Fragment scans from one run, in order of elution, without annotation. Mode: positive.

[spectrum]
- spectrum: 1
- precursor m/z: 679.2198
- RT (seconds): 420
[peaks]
177.1131;0.051,
337.1015;0.549,
337.1488;0.053,
338.1046;0.157,
365.1328;1.000,
366.1373;0.222,
367.1405;0.051,
667.4648;0.046,
675.9786;0.045,
677.4555;0.055

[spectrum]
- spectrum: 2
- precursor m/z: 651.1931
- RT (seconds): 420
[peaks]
337.1014;1.000,
338.1047;0.223,
339.1071;0.090,
353.2120;0.069,
355.2177;0.069,
365.1320;0.065,
644.9445;0.084,
647.4576;0.075,
648.4707;0.074,
649.4608;0.067

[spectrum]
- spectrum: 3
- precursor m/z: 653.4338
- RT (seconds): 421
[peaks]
113.1298;0.031,
337.1032;1.000,
338.1079;0.169,
339.1099;0.034,
365.1346;0.083,
651.4263;0.022

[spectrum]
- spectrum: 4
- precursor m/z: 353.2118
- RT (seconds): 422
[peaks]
135.9938;0.248,
151.0939;1.000,
151.9960;0.248,
152.0127;0.229,
152.0974;0.514,
186.0040;0.381,
227.2406;0.209,
275.2833;0.209,
329.1980;0.295,
351.2064;0.276

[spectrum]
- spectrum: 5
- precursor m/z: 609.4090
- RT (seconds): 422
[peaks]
133.0849;0.128,
163.0751;1.000,
164.0756;0.160,
177.1154;0.125,
221.1136;0.214,
370.1274;0.128,
395.3630;0.335,
411.3568;0.128,
600.9137;0.307,
601.4246;0.261

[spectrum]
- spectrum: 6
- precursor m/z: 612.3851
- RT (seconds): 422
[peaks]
133.0828;0.142,
177.1096;0.132,
395.3640;0.420,
396.3727;0.203,
600.9214;0.194,
601.4253;0.232,
603.4001;0.187,
609.4359;0.836,
609.9386;1.000,
610.4379;0.574

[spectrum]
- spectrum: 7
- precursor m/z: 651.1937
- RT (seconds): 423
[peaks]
164.0833;0.057,
313.1550;0.036,
337.1024;1.000,
338.1079;0.234,
339.1060;0.048,
365.1281;0.111,
366.1502;0.047,
431.3836;0.038,
648.4662;0.055,
649.3936;0.041

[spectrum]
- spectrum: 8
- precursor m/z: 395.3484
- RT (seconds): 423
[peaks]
105.0690;0.216,
133.0840;0.332,
133.1000;0.419,
145.0989;0.481,
159.1153;0.407,
173.1318;0.280,
195.1199;1.000,
255.2090;0.280,
275.2694;0.267,
377.3235;0.635

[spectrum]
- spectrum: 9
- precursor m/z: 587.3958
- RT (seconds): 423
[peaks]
102.0687;0.304,
133.0845;0.290,
242.0798;0.186,
371.7815;0.186,
375.2221;0.186,
578.9123;1.000,
579.4060;0.545,
579.9131;0.428,
581.3898;0.428,
585.4639;0.193

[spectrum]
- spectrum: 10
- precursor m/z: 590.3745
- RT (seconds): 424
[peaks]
117.0865;0.112,
177.1112;0.163,
251.1255;0.134,
276.1614;0.131,
287.1484;0.131,
578.9095;0.275,
579.4131;0.233,
587.4218;0.997,
587.9218;1.000,
588.4225;0.565

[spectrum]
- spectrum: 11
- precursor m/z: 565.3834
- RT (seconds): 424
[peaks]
133.0848;0.435,
177.1065;0.279,
221.1334;0.170,
365.1304;0.250,
459.2910;0.188,
556.8953;1.000,
557.3964;0.522,
557.8964;0.250,
558.4070;0.196,
559.3755;0.199

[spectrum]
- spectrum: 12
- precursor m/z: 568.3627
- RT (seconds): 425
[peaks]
133.0829;0.176,
177.1110;0.122,
556.8940;0.216,
557.4001;0.250,
557.8952;0.174,
559.3723;0.135,
559.8785;0.142,
565.4082;0.867,
565.9095;1.000,
566.4109;0.408

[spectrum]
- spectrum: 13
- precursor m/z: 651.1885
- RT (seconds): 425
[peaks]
124.0829;0.046,
337.1024;1.000,
338.1073;0.280,
339.1054;0.064,
517.7648;0.040,
538.8718;0.040,
585.6995;0.040,
647.4634;0.047,
648.4686;0.107,
649.4681;0.067

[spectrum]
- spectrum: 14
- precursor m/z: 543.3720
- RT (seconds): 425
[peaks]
133.0835;0.189,
177.1087;0.110,
337.1016;0.149,
534.8835;1.000,
535.3840;0.646,
535.8867;0.344,
537.3605;0.385,
537.8569;0.147,
538.3732;0.096,
540.4487;0.130

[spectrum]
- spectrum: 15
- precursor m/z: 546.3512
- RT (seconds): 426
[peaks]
133.0819;0.223,
337.1024;0.190,
534.8839;0.386,
535.3828;0.263,
535.8867;0.221,
537.3565;0.194,
537.8657;0.211,
543.3964;0.683,
543.8981;1.000,
544.3954;0.299

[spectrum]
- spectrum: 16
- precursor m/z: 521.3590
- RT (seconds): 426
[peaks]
131.0683;0.147,
133.0829;0.510,
289.1690;0.163,
512.8692;1.000,
513.3683;0.598,
513.8701;0.141,
515.3491;0.340,
515.8461;0.216,
516.3514;0.141,
519.3168;0.154

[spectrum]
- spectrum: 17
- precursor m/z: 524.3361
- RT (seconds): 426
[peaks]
133.0840;0.195,
177.1076;0.152,
512.8669;0.369,
513.3688;0.494,
515.3441;0.416,
515.8482;0.182,
516.3445;0.165,
521.3823;0.820,
521.8818;1.000,
522.3856;0.491

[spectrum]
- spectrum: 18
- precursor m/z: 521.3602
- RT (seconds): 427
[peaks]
133.0847;0.194,
349.7678;0.071,
414.7610;0.071,
417.7401;0.094,
512.8693;1.000,
513.3720;0.549,
513.8687;0.227,
514.8737;0.084,
515.3444;0.320,
515.8503;0.153

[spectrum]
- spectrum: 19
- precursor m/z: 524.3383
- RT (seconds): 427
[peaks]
133.0841;0.305,
177.1108;0.225,
512.8707;0.773,
513.3729;0.458,
513.8701;0.280,
515.3481;0.507,
515.8502;0.309,
521.3809;0.936,
521.8859;1.000,
522.3885;0.299

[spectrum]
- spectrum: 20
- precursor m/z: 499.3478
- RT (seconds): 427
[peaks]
133.0843;0.350,
177.0894;0.160,
177.1073;0.201,
328.2535;0.178,
395.2225;0.256,
490.8554;1.000,
491.3545;0.963,
491.8598;0.435,
493.3343;0.476,
493.8343;0.231

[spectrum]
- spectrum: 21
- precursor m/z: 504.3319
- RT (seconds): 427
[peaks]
133.0840;0.094,
492.8643;0.065,
493.3348;0.309,
493.8367;0.177,
494.3340;0.094,
501.3164;0.074,
501.3693;0.072,
501.8459;1.000,
502.3506;0.457,
504.3255;0.375

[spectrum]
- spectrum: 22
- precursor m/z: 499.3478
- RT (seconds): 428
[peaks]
133.0823;0.071,
232.1253;0.075,
384.2326;0.056,
392.7483;0.075,
490.8568;1.000,
491.3582;0.549,
491.8609;0.182,
492.3617;0.084,
493.3356;0.302,
493.8366;0.221

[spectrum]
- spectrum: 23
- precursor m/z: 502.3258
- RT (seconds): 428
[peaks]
490.8547;0.901,
491.3574;0.890,
491.8598;0.411,
492.3596;0.158,
493.3350;0.717,
493.8341;0.479,
494.3362;0.173,
499.3709;1.000,
499.8702;0.799,
500.3669;0.335

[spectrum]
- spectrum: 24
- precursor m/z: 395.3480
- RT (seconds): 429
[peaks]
105.0684;0.391,
111.1148;0.269,
117.0679;0.260,
133.0992;0.761,
145.0994;1.000,
147.1146;0.318,
159.1153;0.712,
215.1780;0.307,
255.2075;0.265,
275.2735;0.267

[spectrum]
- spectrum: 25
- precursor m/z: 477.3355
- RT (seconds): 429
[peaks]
133.0853;0.062,
177.1084;0.089,
362.2210;0.117,
373.2116;0.100,
468.8438;1.000,
469.3453;0.517,
469.8442;0.156,
471.3183;0.339,
471.8229;0.237,
472.3214;0.092

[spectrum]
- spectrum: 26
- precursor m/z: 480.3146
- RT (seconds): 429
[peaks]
133.0845;0.269,
468.8426;0.970,
469.3454;0.690,
469.8453;0.535,
471.3236;1.000,
471.8201;0.677,
472.3171;0.253,
477.3558;0.475,
477.8560;0.586,
478.3531;0.229

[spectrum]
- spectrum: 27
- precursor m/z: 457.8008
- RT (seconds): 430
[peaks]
133.0833;0.216,
351.1951;0.195,
446.8315;0.603,
447.3305;0.304,
447.8295;0.143,
449.3081;1.000,
449.8102;0.246,
450.3116;0.181,
455.3429;0.414,
455.8477;0.210

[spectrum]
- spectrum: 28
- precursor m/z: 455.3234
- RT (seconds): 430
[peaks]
285.2798;0.090,
325.2912;0.197,
340.2069;0.173,
348.7189;0.120,
351.1977;0.120,
377.2114;0.092,
446.8289;1.000,
447.3293;0.566,
449.3076;0.565,
449.8048;0.251

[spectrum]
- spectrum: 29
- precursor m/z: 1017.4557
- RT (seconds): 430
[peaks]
177.0895;0.650,
201.1112;1.000,
255.1542;0.517,
427.2006;0.550,
641.3174;0.700,
642.3133;0.567,
745.3395;0.617,
800.3885;0.583,
1013.5086;0.550,
1014.4661;0.517

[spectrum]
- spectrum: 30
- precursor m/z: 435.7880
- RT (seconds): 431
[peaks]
210.1151;0.111,
318.1933;0.171,
329.1869;0.270,
424.8164;0.631,
425.3139;0.336,
425.8172;0.113,
427.2957;1.000,
427.7962;0.389,
433.3268;0.113,
433.8345;0.122

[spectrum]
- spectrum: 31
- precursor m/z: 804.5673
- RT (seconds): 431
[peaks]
119.0871;0.163,
133.0834;0.619,
221.1372;0.244,
285.2763;0.213,
288.8558;0.163,
347.2555;0.163,
441.2591;0.206,
787.5778;1.000,
788.5820;0.575,
789.5886;0.231

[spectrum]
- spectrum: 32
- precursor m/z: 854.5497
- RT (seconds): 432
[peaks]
179.0643;0.309,
209.0992;0.296,
353.2012;0.284,
365.1294;0.321,
419.2310;0.284,
514.2606;0.309,
707.2137;0.296,
850.6348;1.000,
851.6299;0.506,
852.6350;0.407

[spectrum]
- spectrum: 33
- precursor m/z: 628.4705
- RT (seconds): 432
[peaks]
183.1041;0.104,
221.1359;0.228,
284.2451;0.104,
411.3638;0.116,
415.2498;1.000,
416.2535;0.452,
439.3178;0.158,
464.2238;0.108,
612.4753;0.187,
625.4428;0.108

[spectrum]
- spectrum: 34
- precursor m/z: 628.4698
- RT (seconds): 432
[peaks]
119.0805;0.232,
133.0852;0.339,
175.0721;0.286,
197.1402;0.286,
357.2366;0.286,
411.3570;0.286,
415.2525;1.000,
416.2617;0.295,
430.3654;0.330,
455.2205;0.250

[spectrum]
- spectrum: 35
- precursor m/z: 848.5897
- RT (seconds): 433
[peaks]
133.0882;0.788,
137.0531;0.788,
234.9321;0.757,
245.1270;0.697,
353.0814;0.757,
366.1447;0.939,
465.2625;0.727,
826.4220;0.757,
832.5979;1.000,
839.9656;0.757

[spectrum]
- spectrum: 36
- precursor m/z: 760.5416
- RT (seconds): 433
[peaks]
133.0844;0.321,
177.1074;0.184,
198.2276;0.113,
221.1356;0.116,
285.2756;0.113,
329.3003;0.328,
337.1088;0.137,
743.5500;1.000,
744.5486;0.502,
757.3849;0.123

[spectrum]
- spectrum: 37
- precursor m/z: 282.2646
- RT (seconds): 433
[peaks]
95.0851;0.275,
111.1136;0.258,
135.1143;0.506,
142.1208;0.214,
149.1300;0.423,
163.1477;0.253,
170.1503;0.214,
247.2392;0.654,
265.2508;1.000,
266.2519;0.357

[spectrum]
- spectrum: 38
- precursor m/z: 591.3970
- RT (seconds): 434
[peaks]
107.0471;0.056,
135.1173;0.035,
145.0999;0.054,
411.3601;1.000,
412.3630;0.262,
413.3677;0.031,
429.3708;0.114,
430.3705;0.061,
431.3708;0.034,
589.4275;0.073

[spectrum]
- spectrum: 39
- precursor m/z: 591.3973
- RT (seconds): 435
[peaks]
95.0838;0.041,
107.0506;0.031,
109.0999;0.037,
117.0693;0.029,
229.1578;0.026,
411.3600;1.000,
412.3623;0.293,
413.3631;0.054,
429.3705;0.116,
589.4216;0.032

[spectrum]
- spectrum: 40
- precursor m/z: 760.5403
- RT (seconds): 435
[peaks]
97.0624;0.353,
177.1109;0.647,
205.1193;0.368,
449.3071;0.397,
474.3188;0.368,
609.0720;0.368,
651.3860;0.382,
743.5502;1.000,
745.5411;0.353,
757.4606;0.353

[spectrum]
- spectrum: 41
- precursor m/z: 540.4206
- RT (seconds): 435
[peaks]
113.1319;0.082,
133.0849;0.146,
233.1680;0.115,
239.1470;0.137,
310.2030;0.085,
327.1995;1.000,
328.2036;0.122,
498.4843;0.106,
523.4191;0.234,
524.4438;0.091

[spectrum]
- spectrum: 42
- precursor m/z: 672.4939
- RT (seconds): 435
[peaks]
133.0836;0.187,
177.1100;0.245,
221.1366;0.174,
265.1603;0.078,
285.2787;0.159,
329.3036;0.105,
330.3102;0.111,
655.4975;1.000,
656.5010;0.531,
657.4990;0.090

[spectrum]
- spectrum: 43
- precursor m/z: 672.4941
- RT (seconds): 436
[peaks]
133.0849;0.290,
177.1102;0.168,
221.1360;0.114,
285.2776;0.092,
329.3024;0.104,
330.3075;0.081,
459.2786;0.154,
655.4964;1.000,
656.5008;0.430,
657.5015;0.142

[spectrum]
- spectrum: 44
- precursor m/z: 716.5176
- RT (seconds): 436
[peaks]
131.0851;0.110,
133.0844;0.193,
177.0877;0.183,
177.1145;0.142,
195.0660;0.119,
203.1026;0.138,
699.5242;1.000,
700.5255;0.367,
701.5327;0.124,
714.4701;0.188

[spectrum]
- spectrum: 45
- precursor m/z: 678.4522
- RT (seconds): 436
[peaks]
337.1020;0.401,
338.1068;0.102,
365.1349;1.000,
366.1355;0.211,
367.1393;0.031,
657.5071;0.043,
658.5002;0.034,
674.5374;0.040,
675.5319;0.103,
676.5214;0.045

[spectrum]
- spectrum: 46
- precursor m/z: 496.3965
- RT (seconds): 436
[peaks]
105.0309;0.094,
177.0893;0.126,
189.0158;0.067,
195.1175;0.067,
283.1732;1.000,
284.1767;0.134,
301.2758;0.184,
355.2832;0.072,
383.9901;0.072,
479.3945;0.078

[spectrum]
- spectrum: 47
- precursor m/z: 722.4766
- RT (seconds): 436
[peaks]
239.0886;0.357,
295.2021;0.443,
381.1069;1.000,
399.2391;0.314,
406.2173;0.329,
408.0667;0.343,
413.2155;0.343,
420.7994;0.329,
427.2762;0.314,
718.5621;0.400

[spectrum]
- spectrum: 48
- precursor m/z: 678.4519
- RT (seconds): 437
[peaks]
106.0337;0.028,
275.7782;0.028,
337.1029;0.559,
338.1061;0.140,
339.1098;0.026,
365.1338;1.000,
366.1377;0.318,
367.1366;0.037,
675.4344;0.029,
676.4109;0.031

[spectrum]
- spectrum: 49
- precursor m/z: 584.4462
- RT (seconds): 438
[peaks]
133.0843;0.150,
177.1094;0.178,
221.1358;0.117,
285.2758;0.154,
329.3015;0.125,
371.2273;0.141,
567.4438;1.000,
568.4473;0.270,
569.4511;0.092,
581.3613;0.057

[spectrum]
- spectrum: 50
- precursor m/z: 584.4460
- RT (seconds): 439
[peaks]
133.0840;0.137,
177.1105;0.117,
221.1370;0.088,
285.2777;0.158,
329.3026;0.116,
371.2261;0.154,
372.2280;0.068,
567.4442;1.000,
568.4460;0.381,
569.4559;0.116

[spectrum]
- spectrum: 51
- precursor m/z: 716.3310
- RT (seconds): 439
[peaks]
105.0321;0.304,
123.0422;0.050,
177.0895;1.000,
178.0919;0.118,
377.1932;0.465,
378.1970;0.120,
505.2443;0.064,
577.2987;0.109,
578.3028;0.053,
699.3379;0.049

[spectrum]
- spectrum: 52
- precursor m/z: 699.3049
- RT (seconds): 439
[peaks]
105.0320;0.232,
111.0435;0.080,
123.0421;0.066,
177.0895;1.000,
178.0927;0.140,
377.1921;0.667,
378.1950;0.123,
505.2438;0.102,
577.2962;0.119,
578.3013;0.062

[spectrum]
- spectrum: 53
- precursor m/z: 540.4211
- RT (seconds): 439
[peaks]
133.0843;0.127,
177.1106;0.111,
221.1357;0.045,
285.2761;0.082,
327.1992;0.161,
329.3048;0.056,
435.3669;0.043,
523.4183;1.000,
524.4211;0.276,
525.4232;0.052

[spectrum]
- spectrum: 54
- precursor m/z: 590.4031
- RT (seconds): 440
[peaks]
157.1171;0.750,
180.9769;0.875,
195.1271;0.719,
261.1821;0.844,
307.2372;0.844,
313.2604;0.750,
365.3920;0.906,
367.1385;0.719,
411.3667;0.719,
587.4669;1.000

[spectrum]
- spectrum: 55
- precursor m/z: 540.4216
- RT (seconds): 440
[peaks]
133.0842;0.111,
177.1106;0.122,
221.1358;0.075,
285.2762;0.126,
327.2001;0.159,
329.3028;0.093,
330.3033;0.044,
523.4189;1.000,
524.4219;0.291,
525.4231;0.043

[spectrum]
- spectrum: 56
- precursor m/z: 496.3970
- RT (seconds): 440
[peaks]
133.0851;0.128,
177.1090;0.115,
241.2505;0.039,
283.1730;0.332,
285.2769;0.116,
286.2825;0.040,
329.3017;0.093,
479.3930;1.000,
480.3956;0.329,
481.4010;0.064

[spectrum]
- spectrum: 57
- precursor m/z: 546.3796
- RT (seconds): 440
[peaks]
133.0813;0.649,
150.0584;0.649,
183.9579;0.676,
233.0768;0.649,
269.1394;0.730,
296.3065;0.757,
337.0992;1.000,
517.8328;0.757,
526.4252;0.973,
537.4974;0.676

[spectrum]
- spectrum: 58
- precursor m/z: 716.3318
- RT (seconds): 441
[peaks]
101.0573;0.142,
105.0326;0.492,
177.0885;1.000,
221.1540;0.153,
226.1689;0.153,
377.1920;0.951,
378.1999;0.153,
505.2350;0.175,
523.2434;0.208,
699.3206;0.158

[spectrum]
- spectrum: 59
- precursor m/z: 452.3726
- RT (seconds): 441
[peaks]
133.0841;0.142,
151.0943;0.060,
177.1109;0.076,
195.1216;0.041,
221.1377;0.042,
239.1458;0.268,
285.2755;0.097,
435.3656;1.000,
436.3698;0.207,
437.3708;0.053

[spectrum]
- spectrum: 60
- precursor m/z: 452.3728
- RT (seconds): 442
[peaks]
133.0840;0.236,
177.1100;0.104,
221.1382;0.040,
239.1475;0.235,
240.1493;0.045,
241.2525;0.060,
285.2770;0.122,
329.3036;0.067,
435.3657;1.000,
436.3688;0.396

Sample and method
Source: Homo sapiens
MS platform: maXis
Run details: material: skin swab
Dataset: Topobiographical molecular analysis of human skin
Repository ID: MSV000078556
